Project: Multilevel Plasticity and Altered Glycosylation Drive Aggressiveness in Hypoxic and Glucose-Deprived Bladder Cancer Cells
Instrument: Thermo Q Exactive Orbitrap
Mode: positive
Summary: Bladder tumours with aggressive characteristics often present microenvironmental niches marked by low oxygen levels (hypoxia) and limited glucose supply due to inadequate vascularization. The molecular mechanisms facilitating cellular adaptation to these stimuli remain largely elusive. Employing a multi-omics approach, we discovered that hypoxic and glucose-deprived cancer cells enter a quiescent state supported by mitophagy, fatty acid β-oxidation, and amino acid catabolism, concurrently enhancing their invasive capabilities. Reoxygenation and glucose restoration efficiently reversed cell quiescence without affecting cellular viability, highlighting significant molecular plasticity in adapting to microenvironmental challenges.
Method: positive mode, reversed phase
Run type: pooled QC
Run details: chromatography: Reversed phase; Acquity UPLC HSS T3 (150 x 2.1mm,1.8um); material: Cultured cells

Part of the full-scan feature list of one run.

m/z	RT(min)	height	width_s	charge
518.4939	13.71	4.1e4	12	-
520.4860	13.71	4.0e4	14	-
121.0650	13.74	4.5e4	27	-
121.0511	13.76	2.8e5	286	-
539.4828	13.76	9.3e4	278	-
744.5513	13.76	8.5e4	113	-
543.4989	13.76	5.5e4	19	-
547.5083	13.76	5.3e4	23	-
392.3304	13.76	5.1e4	23	-
521.3807	13.76	4.6e4	14	-
130.0434	13.80	5.5e4	54	-
688.1970	13.80	5.3e4	57	-
116.0530	13.80	4.9e4	12	-
240.1802	13.80	4.7e4	12	-
85.0847	13.80	4.0e4	12	-
109.0844	13.83	5.2e4	15	-
506.4947	13.85	7.7e4	113	-
640.4020	13.85	7.3e4	39	-
444.4561	13.87	5.0e4	35	-
147.9837	13.87	4.8e4	19	-
483.4195	13.87	4.4e4	14	-
75.1004	13.87	4.3e4	5	-
1008.8649	13.90	3.7e4	10	-
995.8606	13.92	4.9e4	58	-
773.5850	13.92	4.3e4	11	-
639.3994	13.94	1.6e5	42	-
109.0109	13.94	1.2e5	309	-
135.1170	13.94	4.6e4	16	-
467.4439	13.94	4.4e4	19	-
419.3150	13.96	9.5e4	54	-
510.5233	13.99	7.4e4	203	-
136.0324	13.99	5.5e4	12	-
664.5255	14.01	5.1e4	22	-
835.2153	14.01	4.7e4	19	-
833.5844	14.03	5.0e4	10	-
172.1524	14.03	4.3e4	10	-
541.4986	14.05	5.2e4	16	-
143.1064	14.05	4.9e4	56	-
170.1731	14.05	4.2e4	19	-
586.4643	14.08	6.9e4	125	-
558.4347	14.08	5.1e4	30	-
398.3776	14.08	4.2e4	16	-
505.4256	14.10	7.4e4	91	-
148.1119	14.10	4.3e4	15	-
791.5746	14.12	5.9e4	57	-
997.8761	14.12	5.8e4	65	-
164.1262	14.12	4.6e4	24	-
773.5850	14.12	4.1e4	8	-
471.4194	14.14	4.4e4	11	-
702.2112	14.17	1.6e5	7	1
136.0107	14.17	5.2e4	14	-
149.0597	14.17	4.2e4	10	-
790.5705	14.21	1.1e5	65	-
116.0708	14.21	4.9e4	42	-
314.1462	14.21	4.3e4	7	-
120.1021	14.24	2.3e5	191	-
547.3956	14.24	5.8e4	60	-
524.4000	14.24	5.2e4	34	-
291.2526	14.24	4.6e4	38	-
760.2195	14.24	3.9e4	19	-
692.5566	14.26	6.8e4	136	-
568.4592	14.28	6.4e4	81	-
75.1004	14.28	5.7e4	19	-
306.2423	14.28	5.1e4	42	-
135.0134	14.28	3.9e4	12	-
783.5695	14.30	2.5e5	73	-
1023.8941	14.30	5.2e4	14	-
483.4395	14.30	4.7e4	14	-
136.0051	14.33	2.4e5	10	-
136.0361	14.33	1.4e5	10	-
583.4883	14.33	7.5e4	186	-
1033.8772	14.33	6.2e4	80	-
465.4286	14.33	4.8e4	41	-
159.1572	14.33	4.6e4	7	-
479.4820	14.35	2.3e5	316	-
527.4843	14.35	1.1e5	301	-
482.4722	14.35	6.0e4	83	-
562.4642	14.37	2.3e5	314	-
134.0635	14.37	1.9e5	43	-
571.4514	14.37	6.6e4	120	-
531.4200	14.37	5.8e4	124	-
496.4873	14.37	5.2e4	12	-
116.0530	14.37	5.2e4	90	-
170.1731	14.37	5.1e4	30	-
521.3808	14.37	5.0e4	16	-
600.4795	14.37	5.0e4	42	-
767.5751	14.37	4.9e4	20	-
523.4888	14.37	4.8e4	12	-
1045.8763	14.37	4.5e4	16	-
461.4347	14.37	4.4e4	45	-
123.0554	14.37	4.0e4	7	-
156.1382	14.39	5.1e4	29	-
537.4513	14.39	4.2e4	12	-
602.4944	14.42	6.3e4	167	-
568.5085	14.42	5.5e4	53	-
517.4266	14.42	3.9e4	8	-
566.4446	14.44	7.4e4	129	-
518.4945	14.44	4.8e4	14	-
488.4527	14.46	5.3e4	22	-
256.1751	14.46	4.3e4	30	-
